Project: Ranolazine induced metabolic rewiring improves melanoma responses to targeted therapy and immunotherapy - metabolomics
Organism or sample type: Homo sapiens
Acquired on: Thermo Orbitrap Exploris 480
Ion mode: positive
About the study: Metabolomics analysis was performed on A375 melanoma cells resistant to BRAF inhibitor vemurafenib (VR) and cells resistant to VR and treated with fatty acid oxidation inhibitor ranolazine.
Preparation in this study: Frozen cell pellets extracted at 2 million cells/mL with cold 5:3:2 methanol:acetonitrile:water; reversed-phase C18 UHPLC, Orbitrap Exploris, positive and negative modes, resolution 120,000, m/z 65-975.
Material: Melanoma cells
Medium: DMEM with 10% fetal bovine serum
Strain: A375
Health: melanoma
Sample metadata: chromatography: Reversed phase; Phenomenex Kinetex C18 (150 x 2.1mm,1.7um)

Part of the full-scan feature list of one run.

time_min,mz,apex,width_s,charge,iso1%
0.02,99.012,7.8e5,2,-,-
0.02,99.011,3.7e5,2,-,-
0.02,113.029,2.4e5,2,-,-
0.02,143.963,6.7e4,3,-,-
0.02,94.012,6.3e4,4,-,-
0.02,117.028,6.1e4,2,-,-
0.03,107.020,3.2e5,4,-,-
0.03,109.522,3.1e5,4,-,-
0.03,210.468,1.3e5,1,-,-
0.03,138.980,1.3e5,4,-,-
0.03,96.515,1.2e5,3,-,-
0.03,129.979,7.8e4,5,-,-
0.03,127.972,7.6e4,6,-,-
0.03,138.995,6.5e4,2,-,-
0.03,270.887,6.0e4,2,-,-
0.03,169.006,5.0e4,2,-,-
0.03,181.988,4.4e5,2,1,22
0.03,112.967,3.3e5,3,-,-
0.03,285.894,2.9e5,2,-,-
0.03,111.530,1.9e5,5,-,-
0.03,98.016,1.7e5,2,-,-
0.03,86.006,1.6e5,2,-,-
0.03,112.029,1.0e5,2,-,-
0.03,109.524,8.3e4,2,-,-
0.03,201.991,8.2e4,6,-,-
0.03,118.029,8.1e4,3,-,-
0.03,125.964,7.6e4,6,-,-
0.03,112.021,6.6e4,4,-,-
0.03,96.011,6.6e4,2,-,-
0.03,137.483,6.2e4,4,-,-
0.03,300.920,6.2e4,2,-,-
0.03,68.495,6.1e4,2,-,-
0.03,90.007,8.2e5,4,-,-
0.03,126.972,8.0e5,5,-,-
0.03,115.964,6.2e5,2,-,-
0.03,328.915,4.7e5,2,-,-
0.03,140.962,4.7e5,4,-,-
0.03,305.899,3.7e5,3,-,-
0.03,172.006,2.4e5,4,-,-
0.03,286.892,2.1e5,2,-,-
0.03,157.974,1.8e5,4,-,-
0.03,173.985,1.5e5,2,-,-
0.03,246.862,1.3e5,2,-,-
0.03,264.873,1.3e5,2,-,-
0.03,125.536,1.2e5,2,-,-
0.03,78.500,1.1e5,2,-,-
0.03,67.996,1.0e5,3,-,-
0.03,177.980,9.4e4,3,-,-
0.03,318.792,9.2e4,2,-,-
0.03,158.972,8.7e4,3,-,-
0.03,87.506,8.7e4,3,-,-
0.03,153.993,8.6e4,2,-,-
0.03,213.946,8.4e4,3,-,-
0.03,234.957,8.3e4,7,-,-
0.03,189.980,7.8e4,6,-,-
0.03,295.871,7.3e4,5,-,-
0.03,457.171,6.5e4,3,-,-
0.03,122.964,6.1e4,4,-,-
0.03,275.938,6.0e4,2,-,-
0.03,181.995,5.5e4,2,-,-
0.04,195.993,4.3e5,9,-,-
0.04,167.999,4.1e5,6,-,-
0.04,113.030,2.4e5,4,-,-
0.04,155.974,1.8e5,4,-,-
0.04,140.981,1.0e5,2,-,-
0.04,142.956,6.7e4,3,-,-
0.04,277.860,8.8e4,4,-,-
0.04,86.506,8.8e4,4,-,-
0.04,152.477,7.8e4,2,-,-
0.04,403.215,5.8e4,34,-,-
0.04,108.962,5.3e4,3,-,-
0.04,190.993,5.2e4,34,-,-
0.04,252.401,4.6e4,3,-,-
0.05,149.988,2.5e5,6,-,-
0.05,119.029,1.6e5,4,-,-
0.05,72.937,6.7e4,4,-,-
0.05,224.465,6.4e4,6,-,-
0.05,140.951,6.1e4,6,-,-
0.05,170.961,5.1e4,6,-,-
0.05,199.975,9.6e4,6,-,-
0.05,269.284,6.3e4,34,-,-
0.05,267.232,5.4e4,34,-,-
0.05,196.994,4.8e4,8,-,-
0.05,184.485,4.8e4,6,-,-
0.06,100.014,2.1e5,4,-,-
0.06,96.011,8.0e4,5,-,-
0.06,185.154,6.7e4,3,-,-
0.06,193.989,6.4e4,6,-,-
0.06,186.185,4.3e4,2,-,-
0.06,130.050,5.0e4,2,-,-
0.06,126.055,4.8e4,34,-,-
0.06,103.050,4.8e4,2,-,-
0.06,136.076,4.7e4,2,-,-
0.06,199.029,4.0e4,2,-,-
0.07,178.991,1.5e5,10,-,-
0.07,239.201,4.9e4,34,-,-
0.07,295.227,4.6e4,4,-,-
0.07,257.248,4.4e4,3,-,-
0.07,223.988,4.9e5,12,-,-
0.07,170.488,5.6e4,7,-,-
0.08,172.956,6.4e5,9,-,-
0.08,112.520,7.3e4,1,-,-
0.08,241.180,3.8e4,3,-,-
0.08,200.972,3.0e5,14,-,-
0.08,224.989,6.3e4,6,-,-
0.08,86.060,5.2e4,33,-,-
0.08,130.123,4.5e4,8,-,-
0.08,186.131,4.2e4,2,-,-
0.08,157.086,5.6e4,17,-,-
0.08,314.277,4.9e4,32,-,-
0.08,153.127,4.8e4,32,-,-
0.08,115.050,4.3e4,33,-,-
0.08,111.081,4.1e4,3,-,-
0.08,156.066,3.7e4,6,-,-
0.09,192.115,6.3e4,34,-,-
0.09,84.028,5.1e4,31,-,-
0.09,283.227,4.4e4,31,-,-
0.09,172.019,4.1e4,2,-,-
0.09,194.115,2.6e5,6,-,-
0.09,214.180,5.1e4,33,-,-
0.09,83.039,5.0e4,2,-,-
0.09,201.149,5.0e4,31,-,-
0.09,159.964,4.2e4,5,-,-
0.10,227.410,1.7e5,4,-,-
0.10,88.023,5.9e4,8,-,-
0.10,171.101,4.9e4,4,-,-
0.10,187.096,4.1e4,2,-,-
0.10,270.142,3.9e4,4,-,-
0.10,158.081,4.7e4,33,-,-
0.11,115.964,2.5e5,9,-,-
0.11,112.520,6.7e4,3,-,-
0.11,163.133,6.1e4,32,-,-
0.11,98.060,4.6e4,31,-,-
0.11,268.264,6.0e4,32,-,-
0.11,78.500,4.4e4,2,-,-
0.11,129.018,3.9e4,11,-,-
0.12,194.116,2.1e5,1,-,-
0.12,255.196,4.2e4,30,-,-
0.12,129.055,4.4e4,34,-,-
0.13,211.169,4.5e4,32,-,-
0.13,72.044,4.3e4,29,-,-
0.13,435.295,4.2e4,31,-,-
0.13,159.065,4.0e4,30,-,-
0.14,255.251,3.9e4,29,-,-
0.14,111.081,4.0e4,6,-,-
0.15,101.011,5.1e4,5,-,-
0.15,241.607,4.5e4,4,-,-
0.15,301.474,5.7e4,8,-,-
0.16,241.180,4.4e4,28,-,-
0.16,239.149,4.9e4,31,-,-
0.17,171.101,4.7e4,3,-,-
0.17,185.117,4.0e4,8,-,-
0.17,90.507,7.0e5,4,-,-
0.17,159.963,3.8e4,5,-,-
0.17,610.184,4.3e4,26,-,-
0.17,417.212,4.0e4,30,-,-
0.17,161.096,3.9e4,2,-,-
0.17,251.201,3.8e4,28,-,-
0.18,303.884,5.2e4,21,-,-
0.18,225.185,4.8e4,32,-,-
0.18,154.086,3.7e4,6,-,-
0.19,159.102,5.2e4,11,-,-
0.19,144.085,4.3e4,5,-,-
0.19,95.044,4.3e4,9,-,-
0.21,149.956,7.6e4,12,-,-
0.21,179.990,3.8e4,17,-,-
0.21,279.232,5.2e4,33,-,-
0.21,130.050,5.1e4,30,-,-
0.22,185.154,5.6e4,30,-,-
0.22,91.054,4.3e4,32,-,-
0.24,159.964,5.0e4,6,-,-
0.26,102.536,6.3e4,32,-,-
0.26,403.250,6.0e4,28,-,-
0.26,171.101,4.8e4,6,-,-
0.27,227.409,8.6e4,7,-,-
0.27,137.060,3.9e4,11,-,-
0.28,88.023,6.2e4,3,-,-
0.28,143.107,6.0e4,32,-,-
0.28,118.050,5.1e4,34,-,-
0.28,166.107,5.0e4,29,-,-
0.29,606.920,5.0e4,29,-,-
0.29,225.911,4.5e4,26,-,-
0.30,359.149,5.2e4,29,-,-
0.30,198.149,4.1e4,31,-,-
0.30,171.102,5.6e4,6,-,-
0.31,110.522,1.0e5,3,-,-
0.31,183.988,5.8e4,4,-,-
0.31,99.034,5.1e4,29,-,-
0.31,88.023,4.9e4,1,-,-
0.32,87.044,6.0e4,34,-,-
0.32,285.242,4.0e4,23,-,-
0.33,136.076,4.3e4,30,-,-
0.33,130.123,4.3e4,25,-,-
0.33,156.066,4.2e4,16,-,-
0.33,85.076,6.1e4,18,-,-
0.34,185.117,4.0e4,7,-,-
0.35,225.196,5.3e4,32,-,-
0.35,186.112,5.1e4,31,-,-
0.35,225.060,3.8e4,19,-,-
0.36,110.522,1.0e5,1,-,-
0.36,98.984,7.1e4,30,-,-
0.36,92.522,5.9e4,31,-,-
0.36,183.988,5.8e4,4,-,-
0.37,151.096,4.8e4,30,-,-
0.37,204.967,4.1e4,26,-,-
0.37,111.044,3.9e4,22,-,-
0.38,121.065,6.7e5,34,-,-
0.38,171.101,4.6e4,2,-,-
0.38,110.522,9.2e4,4,-,-
0.38,88.023,5.3e4,4,-,-
0.38,117.055,4.8e4,32,-,-
0.39,108.518,4.4e4,14,-,-
0.39,187.096,4.2e4,29,-,-
0.39,149.023,4.2e4,31,-,-
0.40,83.086,7.8e4,34,-,-
0.40,127.112,4.6e4,29,-,-
0.40,219.174,4.5e4,30,-,-
0.41,90.028,5.2e4,20,-,-
0.41,69.045,4.2e4,28,-,-
0.42,227.409,8.5e4,13,-,-
0.42,310.113,4.8e4,28,-,-
0.43,171.102,5.0e4,11,-,-
0.43,88.023,6.9e4,4,-,-
0.43,279.159,4.9e4,31,-,-
0.43,125.060,3.8e4,28,-,-
0.44,157.086,4.4e4,1,-,-
0.44,97.991,5.0e4,31,-,-
0.44,200.201,4.7e4,33,-,-
0.44,197.154,4.4e4,31,-,-
0.44,243.159,3.8e4,32,-,-
0.45,97.534,5.5e4,26,-,-
0.45,174.112,4.2e4,28,-,-
0.45,594.158,3.8e4,30,-,-
0.46,183.102,6.3e4,34,-,-
0.46,88.023,5.0e4,2,-,-
0.47,159.102,4.6e4,16,-,-
0.47,195.138,3.8e4,23,-,-
0.47,173.081,4.4e4,28,-,-
0.48,113.547,4.7e4,9,-,-
0.48,111.081,4.3e4,21,-,-
0.48,103.050,5.4e4,31,-,-
0.49,117.066,6.7e4,33,-,-
0.49,213.185,5.8e4,34,-,-
0.50,186.993,1.1e5,29,-,-
0.50,110.522,7.1e4,2,-,-
0.50,183.988,4.0e4,2,-,-
0.50,403.219,5.3e4,17,-,-
0.50,227.164,4.0e4,10,-,-
0.51,83.517,5.4e4,14,-,-
0.51,146.081,5.2e4,32,-,-
0.51,165.091,4.3e4,33,-,-
0.51,236.939,9.6e4,27,-,-
0.51,88.023,5.4e4,2,-,-
0.51,183.988,4.4e4,6,-,-
0.51,295.227,4.1e4,27,-,-
0.52,110.522,7.4e4,4,-,-
0.52,172.097,4.6e4,31,-,-
0.52,184.961,4.1e4,24,-,-
0.52,85.065,4.8e4,29,-,-
0.53,185.116,5.0e4,5,-,-
0.53,88.023,5.9e4,1,-,-
0.53,250.612,4.7e4,11,-,-
0.53,186.076,4.5e4,33,-,-
0.54,79.018,5.8e5,31,-,-
0.54,225.060,3.9e4,6,-,-
0.56,111.522,6.0e4,3,-,-
0.56,199.997,4.0e4,26,-,-
0.57,403.219,3.8e4,2,-,-
0.57,172.018,6.3e4,12,-,-
0.57,199.029,4.4e4,30,-,-
0.57,83.037,3.8e5,1,-,-
0.57,143.040,3.0e5,28,-,-
0.57,176.013,2.0e5,25,-,-
0.57,120.024,1.7e5,2,-,-
0.57,74.032,1.4e5,1,-,-
0.57,207.985,1.3e5,4,-,-
0.57,148.019,1.2e5,25,-,-
0.57,198.001,9.8e4,23,-,-
0.57,94.545,8.8e4,1,-,-
0.57,102.013,4.6e4,23,-,-
0.57,179.990,4.5e4,4,-,-
0.57,175.018,4.0e4,4,-,-
0.57,257.968,3.8e4,18,-,-
0.58,100.011,1.2e5,2,-,-
0.58,91.006,7.7e4,2,-,-
0.58,153.949,5.5e4,2,-,-
0.58,106.992,4.3e4,10,-,-
0.58,190.979,1.0e5,2,-,-
0.58,192.976,6.1e4,2,-,-
0.59,74.032,4.6e5,2,-,-
0.59,95.044,3.1e5,2,-,-
0.59,74.033,1.9e5,2,-,-
0.59,242.623,7.5e4,2,-,-
0.59,71.529,6.6e4,2,-,-
0.59,233.618,6.0e4,2,-,-
0.59,103.552,5.8e4,2,-,-
0.59,82.039,5.1e4,1,-,-
0.59,227.945,5.0e4,1,-,-
0.59,103.053,4.9e4,2,-,-
0.59,168.025,4.4e4,1,-,-
0.59,185.983,4.3e4,2,-,-
0.59,199.133,4.0e4,17,-,-
0.59,96.553,7.0e5,2,-,-
0.59,71.029,6.8e5,2,-,-
0.59,74.531,4.8e5,2,-,-
0.59,110.009,4.7e5,3,1,11
0.59,128.019,4.3e5,2,1,14
0.59,83.039,4.1e5,2,-,-
0.59,102.553,4.0e5,2,-,-
0.59,123.040,3.7e5,2,-,-
0.59,152.036,2.0e5,3,-,-
0.59,94.547,1.8e5,2,-,-
0.59,91.542,1.3e5,2,-,-
0.59,82.014,1.2e5,2,-,-
0.59,149.953,1.2e5,2,-,-
0.59,250.961,1.1e5,2,-,-
0.59,100.025,9.1e4,2,-,-
0.59,91.045,8.2e4,2,-,-
0.59,97.552,8.2e4,2,-,-
0.59,72.028,8.0e4,2,-,-
0.59,169.046,7.6e4,2,-,-
0.59,151.950,7.0e4,2,-,-
0.59,97.055,6.3e4,2,-,-
0.59,85.045,6.1e4,2,-,-
0.59,194.975,4.2e4,2,-,-
0.60,94.546,3.0e5,2,-,-
0.60,89.545,1.7e5,2,-,-
0.60,97.053,7.8e4,2,-,-
0.60,84.038,6.8e4,2,-,-
0.60,125.038,5.3e4,2,-,-
0.60,141.051,4.5e4,1,-,-
0.60,147.113,7.4e5,2,-,-
0.60,325.161,1.2e5,1,-,-
0.60,377.677,5.1e4,1,-,-
0.60,242.000,4.7e4,1,-,-
0.61,204.957,6.7e5,2,1,14
0.61,156.077,3.6e5,4,-,-
0.61,623.879,1.5e5,2,-,-
0.61,236.907,8.1e4,1,-,-
0.61,253.910,7.6e4,1,-,-
0.62,408.919,6.8e5,2,1,15
0.62,340.932,6.6e5,2,-,-
0.62,476.907,5.4e5,2,1,14
0.62,146.165,4.9e5,3,-,-
0.62,140.068,3.8e5,3,-,-
0.62,748.857,3.2e5,2,1,34
0.62,725.860,2.2e5,2,2,66
0.62,304.894,1.5e5,2,-,-
0.62,288.922,1.3e5,2,-,-
0.62,440.869,9.2e4,1,-,-
0.62,372.882,8.4e4,1,-,-
0.62,78.096,6.0e5,1,-,-
0.62,544.894,5.2e5,2,1,16
0.62,612.882,3.9e5,2,1,24
0.62,680.869,3.6e5,2,1,25
0.62,691.866,3.1e5,2,1,40
0.62,759.854,3.0e5,2,1,27
0.62,827.841,2.9e5,1,-,-
0.62,793.848,2.3e5,2,-,-
0.62,895.829,2.2e5,1,-,-
0.62,884.832,1.7e5,2,-,-
0.62,298.187,1.4e5,2,-,-
0.62,869.822,1.4e5,1,-,-
0.62,218.186,1.3e5,2,-,-
0.62,220.934,1.3e5,2,-,-
0.62,835.829,1.2e5,1,-,-
0.62,195.063,1.2e5,2,-,-
0.62,631.867,1.1e5,1,-,-
0.62,208.094,1.0e5,1,-,-
0.62,696.846,8.3e4,1,-,-
0.62,424.897,6.8e4,1,-,-
0.62,157.085,6.4e4,8,-,-
0.62,381.131,6.1e4,1,-,-
0.62,166.084,3.8e5,3,-,-
0.62,816.844,2.9e5,2,-,-
0.62,191.077,2.3e5,3,-,-
0.62,861.835,2.1e5,2,-,-
0.62,182.115,1.7e5,3,-,-
0.62,963.816,1.7e5,1,-,-
0.62,801.835,1.6e5,1,-,-
0.62,699.854,1.5e5,2,-,-
0.62,319.224,1.4e5,2,-,-
0.62,196.094,1.1e5,1,-,-
0.62,599.002,1.1e5,1,-,-
0.62,719.340,1.1e5,1,-,-
0.62,589.885,9.4e4,1,-,-
0.62,259.064,9.2e4,2,-,-
0.62,356.910,8.1e4,1,-,-
0.62,463.026,8.1e4,1,-,-
0.62,531.014,6.8e4,2,-,-
0.62,184.058,6.6e4,2,-,-
0.62,156.948,6.1e4,1,-,-
0.63,85.651,7.6e5,2,-,-
0.63,941.321,6.9e5,1,-,-
0.63,711.352,5.8e5,2,2,78
0.63,677.359,5.6e5,2,2,71
0.63,93.205,5.5e5,1,-,-
0.63,353.266,5.1e5,3,1,18
0.63,915.315,4.6e5,1,2,65
0.63,643.365,4.4e5,1,2,75
